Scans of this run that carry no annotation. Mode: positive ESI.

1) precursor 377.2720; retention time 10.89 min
vs, > 70 %: 375.246
s, 30–70 %: 106.957 115.050 170.963 209.084 235.036 291.201 319.180 375.319
m, 10–30 %: 111.000 121.061 123.045 124.091 149.053 175.036 179.147 180.120 182.046 193.082 205.080 235.088 237.108 261.134 263.153 265.102 273.150 289.099 291.147 313.210 317.146 317.199 321.194 332.222 332.327 361.188 375.292

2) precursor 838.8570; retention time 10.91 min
vs, > 70 %: 226.952 430.913
s, 30–70 %: 362.923
m, 10–30 %: 136.106 158.966 220.122 221.112 253.146 261.147 294.943 295.144 296.942 303.154 351.212 363.937 403.303 431.926 435.244 449.272 482.519 487.270 494.302 494.567 495.571 496.797 498.900 499.404 511.584 523.576 566.887 571.414 615.504 619.316 623.280 720.794 836.783

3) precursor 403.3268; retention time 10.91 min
vs, > 70 %: 401.296 403.324
s, 30–70 %: 89.041 114.030 139.038 167.110 175.144 177.080 190.903 193.084 210.121 232.189 235.063 236.160 247.134 247.190 249.143 252.048 270.135 273.163 277.151 277.207 291.225 305.196 313.209 317.313 319.251 331.205 337.178 343.216 345.251 359.145 389.301 400.251 401.217 401.250

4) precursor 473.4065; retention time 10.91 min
vs, > 70 %: 172.114
s, 30–70 %: 116.052 196.008 249.109 407.237 471.243 471.384
m, 10–30 %: 107.085 111.116 151.091 151.108 159.969 199.093 223.965 233.741 247.058 247.127 255.297 275.196 286.112 291.120 309.173 331.091 372.111 375.177 378.259 387.293 387.360 388.328 405.220 413.326 416.268 417.259 440.253 470.213 470.744

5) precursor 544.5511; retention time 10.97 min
vs, > 70 %: 178.990 541.431 542.563
s, 30–70 %: 109.097 145.107 153.018 190.986 219.137 226.941 231.174 235.126 237.119 257.146 263.168 267.159 277.175 349.246 355.185 376.223 376.304 391.181 417.362 420.286 433.221 447.399 455.314 457.432 473.274 474.292 476.353 485.404 509.800 511.284 512.328 541.317 542.497

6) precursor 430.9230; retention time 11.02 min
vs, > 70 %: 158.964
s, 30–70 %: 226.953 429.291 429.334
m, 10–30 %: 99.045 123.036 127.109 134.098 139.106 149.023 155.112 167.141 206.958 227.029 231.092 234.088 236.139 251.928 261.105 263.245 275.134 318.061 345.306 359.205 363.093 363.207 371.209 371.239 373.144 373.301 375.219 383.204 385.196 428.238 429.214 429.254

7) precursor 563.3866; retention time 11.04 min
vs, > 70 %: 158.963 226.951
s, 30–70 %: 282.314 561.345
m, 10–30 %: 49.962 134.096 149.135 155.065 160.967 161.113 177.094 217.126 248.067 263.111 265.131 267.124 294.932 317.245 349.160 390.889 407.442 419.245 461.330 461.394 486.382 488.426 510.549 523.141 531.436 560.498 560.631 561.235 561.448

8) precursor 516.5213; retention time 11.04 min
vs, > 70 %: 158.963
s, 30–70 %: 430.374 447.261 455.387
m, 10–30 %: 123.107 152.882 172.113 175.952 179.064 226.949 261.066 263.154 270.312 277.140 279.196 293.144 294.181 308.221 329.173 345.166 362.237 379.164 403.411 406.330 415.311 415.342 417.302 457.319 457.355 459.357 514.281 514.415 514.540 514.625

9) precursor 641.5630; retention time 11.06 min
vs, > 70 %: 572.494 639.401 639.539
s, 30–70 %: 216.933 226.952 270.116 283.265 291.236 311.297 373.129 404.311 435.253 437.204 443.358 567.320 585.489 638.389 638.611 639.498 639.569 639.681
m, 10–30 %: 177.096 193.083 205.143 318.239 343.224 373.214 437.140 447.373 515.500 545.435 557.423 573.510 583.135 638.327 638.674

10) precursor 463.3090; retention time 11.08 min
vs, > 70 %: 461.317
s, 30–70 %: 101.062 101.988 120.081 123.041 159.104 165.105 169.157 189.016 191.072 193.049 205.126 227.961 247.066 249.173 283.085 287.148 292.188 293.130 303.273 306.087 329.143 329.253 348.180 349.157 351.198 357.210 375.249 388.294 393.236 407.295 427.244 443.346 445.327 461.265 461.357

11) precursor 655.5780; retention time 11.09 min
vs, > 70 %: 655.572
s, 30–70 %: 158.967 226.953 331.201 597.532 653.389 653.545
m, 10–30 %: 68.089 125.109 163.999 189.090 195.107 210.079 218.922 222.123 237.190 239.168 248.202 259.048 273.161 286.164 319.203 348.198 352.905 374.242 384.995 401.364 418.278 431.248 439.875 499.448 558.435 572.510 584.382 585.509 652.328

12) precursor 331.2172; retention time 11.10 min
vs, > 70 %: 118.971 134.094 136.113 174.103 201.106 202.160 245.110 246.990 249.112 315.161 325.013 329.185
s, 30–70 %: 81.050 119.078 213.118 213.988 219.137 228.137 231.104 240.270 261.141 272.164
m, 10–30 %: 275.266

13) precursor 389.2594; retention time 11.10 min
vs, > 70 %: 387.241
s, 30–70 %: 85.986 133.160 135.119 135.175 140.960 178.990 187.070 189.090 193.085 201.089 205.163 207.126 218.083 219.137 231.849 235.842 255.147 261.153 273.068 279.156 290.221 294.174 297.141 303.151 303.232 319.225 329.200 330.172 331.231 332.262 341.195 342.203 371.270 373.306 387.271

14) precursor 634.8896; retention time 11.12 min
vs, > 70 %: 226.951
m, 10–30 %: 158.966 522.601
w, ≤ 10 %: 123.941 140.144 153.040 225.078 228.958 247.090 250.257 279.163 295.153 311.290 357.118 383.250 393.183 401.223 405.256 419.278 430.917 435.265 497.276 497.316 500.418 503.379 522.378 531.484 545.309 560.613 563.378 569.475 616.072 620.672 632.466 632.564 633.389

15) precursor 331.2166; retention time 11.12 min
vs, > 70 %: 148.085 159.127 219.181 273.097 275.134
s, 30–70 %: 95.086 120.091 184.112 207.069 240.267 243.139 255.151 261.112 261.153 269.266 272.999 274.171 314.169 318.914 329.198 329.243

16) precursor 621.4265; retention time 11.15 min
vs, > 70 %: 226.954 282.315 503.451 521.227 618.518 618.557 619.471
s, 30–70 %: 111.011 123.078 138.134 186.124 197.155 246.112 252.159 264.920 279.120 279.146 289.144 306.313 308.165 317.249 351.223 372.234 417.133 432.342 449.379 450.228 463.269 510.550 547.436 548.321 561.556 571.566 573.347 604.635 605.668

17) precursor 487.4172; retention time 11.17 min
vs, > 70 %: 485.373
s, 30–70 %: 125.024 150.068 162.940 179.107 226.947 277.133 293.103 294.174 349.260 373.225 397.203 402.276 417.236 427.337 431.345 469.228 469.334 485.213 485.279 485.460
m, 10–30 %: 111.112 178.128 191.104 199.074 222.182 223.120 276.112 318.217 387.293 389.271 421.204 427.366 428.238 445.334 473.234

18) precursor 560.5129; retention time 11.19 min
vs, > 70 %: 557.487 558.552
s, 30–70 %: 153.050 165.059 193.085 289.100 319.192 333.190 384.358 557.377 558.435 558.485
m, 10–30 %: 116.138 159.964 172.116 179.062 193.055 223.103 243.217 251.114 253.148 283.111 293.114 303.117 321.165 343.219 356.398 430.165 451.319 461.404 495.588 499.373 518.524 523.234 526.348 557.437

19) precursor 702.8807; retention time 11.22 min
vs, > 70 %: 226.951
s, 30–70 %: 294.936 362.926 430.912
m, 10–30 %: 158.965 185.864 231.196 364.940 365.016 375.325 405.297 495.314 522.592 571.468 699.579 699.598 699.671 700.583
w, ≤ 10 %: 97.066 109.105 117.092 136.046 249.197 261.147 267.086 307.157 322.168 325.233 341.178 366.901 403.192 431.905 473.145 566.876 611.560 701.323

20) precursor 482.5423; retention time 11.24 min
vs, > 70 %: 480.549
m, 10–30 %: 113.057 121.099 123.047 137.130 141.088 177.084 191.173 194.099 196.109 215.026 223.130 226.954 239.125 240.284 256.271 257.273 258.283 260.238 275.109 283.329 288.309 322.139 335.197 335.223 351.157 367.252 379.283 380.389 395.180 413.148 419.296 426.960 428.194 463.386 480.269

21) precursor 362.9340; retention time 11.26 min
vs, > 70 %: 361.234 361.272
s, 30–70 %: 158.964 361.207
m, 10–30 %: 70.885 109.099 123.053 123.080 137.135 189.056 193.086 206.119 207.097 210.087 226.898 226.953 247.131 249.099 259.163 261.125 263.122 272.151 292.126 293.175 297.121 301.183 301.217 303.153 304.171 305.126 305.182 345.207 345.236 347.177 361.159 361.323

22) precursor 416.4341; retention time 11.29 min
vs, > 70 %: 120.080 135.077 142.061 147.084 170.126 193.083 221.118 237.143 249.124 265.102 289.133 293.135 323.265 331.240 338.216 349.178 358.320 361.272 376.995 399.145 401.306
s, 30–70 %: 121.059 147.002 163.080 182.135 230.116 275.127 303.116 315.178 326.367 331.073 357.194 361.189 373.190 402.879 413.365

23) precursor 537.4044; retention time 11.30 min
vs, > 70 %: 264.268
s, 30–70 %: 252.269 265.273
m, 10–30 %: 123.040 183.063 184.888 186.222 209.078 223.093 243.111 249.172 256.260 270.283 282.281 284.293 296.130 296.332 303.269 307.191 352.220 440.237 446.355 468.217 479.198 490.795 494.545 497.312 520.524 520.579 521.513 534.322 534.411 534.561 535.268 535.311 535.583

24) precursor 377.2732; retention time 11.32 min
vs, > 70 %: 375.209 375.242
s, 30–70 %: 107.973 123.043 138.080 158.958 159.021 160.112 187.975 198.959 223.100 245.042 249.115 249.140 249.209 251.086 266.088 272.158 277.185 315.200 317.213 319.152 331.220 359.247 375.112 375.166 375.324
m, 10–30 %: 173.020 233.842 277.108 291.151 291.226 306.174 357.164 358.229 360.142

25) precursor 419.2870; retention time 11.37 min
vs, > 70 %: 158.963 417.252 417.298 417.420
s, 30–70 %: 105.068 148.928 181.094 186.827 187.056 191.106 193.082 203.086 203.112 207.145 226.953 235.133 265.140 276.197 277.177 278.152 279.155 293.136 317.113 333.159 333.193 335.173 359.232 361.228 371.236 372.248 373.197 401.210 405.315 416.420 417.160
m, 10–30 %: 214.164

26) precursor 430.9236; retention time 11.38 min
vs, > 70 %: 158.964
m, 10–30 %: 104.997 137.102 163.110 168.099 183.103 226.953 246.186 259.111 277.138 335.119 361.211 362.286 375.214 389.344 429.190 429.330
w, ≤ 10 %: 121.107 139.120 149.055 179.107 184.982 191.106 236.142 249.127 269.053 295.141 306.131 311.292 333.075 343.260 345.232 359.193 406.442 429.250 429.286

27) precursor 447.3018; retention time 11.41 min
vs, > 70 %: 445.357
s, 30–70 %: 445.233 445.275 445.322
m, 10–30 %: 113.061 137.081 161.093 163.074 163.114 175.952 178.987 208.098 221.153 235.130 238.078 240.109 249.186 260.025 263.131 277.141 291.153 295.151 295.192 321.238 331.177 333.204 333.275 335.217 373.170 378.170 385.272 391.215 401.297 410.069 422.025 429.264

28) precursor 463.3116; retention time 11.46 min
vs, > 70 %: 461.283 461.311
s, 30–70 %: 151.040 163.111 177.086 193.077 201.062 249.138 291.240 293.186 321.205 331.187 345.282 373.357 390.281 399.282 419.223 461.290 461.337 461.360
m, 10–30 %: 109.101 121.062 123.043 139.041 163.065 196.067 248.137 291.162 302.183 321.376 322.201 391.277 394.986 397.208 405.193 415.279

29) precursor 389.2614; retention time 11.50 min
vs, > 70 %: 139.109 233.116 263.135 303.225 313.210 331.163 373.192 387.211
s, 30–70 %: 98.983 135.077 137.034 169.126 178.990 179.102 181.158 191.107 202.013 207.057 229.847 236.861 237.125 245.138 252.769 261.128 274.744 279.116 297.271 315.186 319.219 323.129 333.206 344.752

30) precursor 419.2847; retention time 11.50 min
vs, > 70 %: 143.989 371.251 417.250 417.289 417.334
s, 30–70 %: 125.094 125.133 136.116 149.126 158.966 179.070 193.082 205.084 217.035 235.120 248.133 251.130 253.079 265.105 274.916 277.102 289.162 293.132 297.124 300.175 307.083 308.162 331.221 350.180 353.128 359.199 372.238 375.220 401.359 417.422 417.715

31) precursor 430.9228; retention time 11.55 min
vs, > 70 %: 158.965 226.953
m, 10–30 %: 159.967 219.137 227.962 235.061 298.306 306.920 335.200 363.230 374.280 429.256 429.297 429.333 429.370
w, ≤ 10 %: 44.961 90.980 184.064 233.115 289.141 293.128 295.118 312.011 319.183 343.250 361.099 367.221 368.397 388.262 422.300 428.309

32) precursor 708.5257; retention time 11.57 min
vs, > 70 %: 551.325 607.389 608.392 663.455
s, 30–70 %: 495.263
m, 10–30 %: 151.108 193.087 226.954 231.144 236.215 237.113 275.266 309.207 311.929 325.064 333.072 375.250 380.252 382.974 403.315 433.287 440.153 494.321 519.756 523.223 552.328 572.185 609.404 610.389 646.292 664.271 664.380 664.453 665.472 687.478 705.454

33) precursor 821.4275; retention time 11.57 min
vs, > 70 %: 685.433
s, 30–70 %: 686.441
m, 10–30 %: 158.965 161.107 163.120 687.449 688.463
w, ≤ 10 %: 90.974 158.098 159.099 160.127 161.024 161.144 162.126 164.149 175.137 184.074 205.114 226.952 229.118 235.085 267.134 301.010 362.931 409.776 430.941 454.779 479.182 485.063 486.295 609.328 685.016 685.318 685.639 786.459 819.154

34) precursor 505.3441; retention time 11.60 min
vs, > 70 %: 503.286 503.382
s, 30–70 %: 216.921 241.008 247.140 417.342 457.283 503.398
m, 10–30 %: 149.113 157.914 158.981 166.093 194.084 220.104 235.129 249.156 268.995 271.154 278.100 292.227 301.217 303.189 305.217 315.136 319.195 351.197 371.245 402.333 405.320 411.030 415.310 433.203 441.366 443.380 447.292 459.280

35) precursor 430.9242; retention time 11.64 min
vs, > 70 %: 158.961
s, 30–70 %: 90.979 226.950
m, 10–30 %: 123.043 125.062 125.098 138.094 139.073 141.087 144.991 163.075 175.097 177.130 178.186 179.099 205.195 219.096 221.108 224.132 230.115 239.102 259.127 303.227 305.174 321.160 327.094 341.209 345.256 371.293 375.176 375.259 388.347 415.281 428.320 429.229 429.295

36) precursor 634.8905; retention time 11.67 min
vs, > 70 %: 226.952
m, 10–30 %: 227.956 522.606
w, ≤ 10 %: 121.060 143.104 158.962 193.081 199.172 207.054 232.137 242.919 275.042 277.188 294.956 300.900 347.285 353.235 361.272 362.931 364.130 365.952 375.177 389.341 422.222 423.257 433.440 507.317 523.594 532.466 557.519 581.531 629.628 631.262 632.472 632.600 633.279

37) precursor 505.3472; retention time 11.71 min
vs, > 70 %: 503.307 503.408
s, 30–70 %: 99.039 125.096 235.135 258.155 262.103 298.952 403.339 416.402 477.274 477.504 502.387 502.435 503.376 503.822
m, 10–30 %: 167.108 177.088 181.134 190.131 221.186 248.133 268.293 295.155 300.993 301.222 303.222 305.168 319.191 331.156 389.297 391.176 391.273 444.343 485.282 485.369

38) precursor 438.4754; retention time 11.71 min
vs, > 70 %: 141.088 292.163 373.302
s, 30–70 %: 149.131 158.148 162.098 162.128 165.084 179.104 181.086 187.187 199.001 199.144 212.195 214.215 223.123 227.092 233.230 237.137 237.161 279.126 281.305 282.177 296.130 301.176 305.286 312.337 341.191 347.151 351.219 370.178 373.152 395.182 403.215 435.447 436.334

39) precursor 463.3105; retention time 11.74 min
vs, > 70 %: 461.241 461.341
s, 30–70 %: 111.041 121.069 122.095 153.057 164.944 165.089 174.868 184.107 193.090 241.188 249.184 251.121 253.108 253.140 268.108 271.085 281.145 293.145 305.157 307.160 358.328 368.339 369.234 373.245 373.314 373.445 398.192 403.213 403.333 404.192 415.299 417.242 417.366 461.142

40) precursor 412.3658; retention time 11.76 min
vs, > 70 %: 410.428
s, 30–70 %: 95.086 119.010 133.098 141.959 144.082 153.129 158.155 165.089 181.078 186.184 195.056 207.089 207.146 217.082 223.091 229.947 249.115 255.158 277.108 277.145 281.168 282.321 297.196 307.341 316.711 327.084 341.206 343.110 343.223 347.110 352.153 355.230 365.194 371.156 392.749

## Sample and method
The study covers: Acropora, Porites
Mass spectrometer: maXis
Material: coral or algae tissue disc
Method: maXis qTOF positive mode
Extract: 70% methanol
Setting: Vostok island
Transect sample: E
Project: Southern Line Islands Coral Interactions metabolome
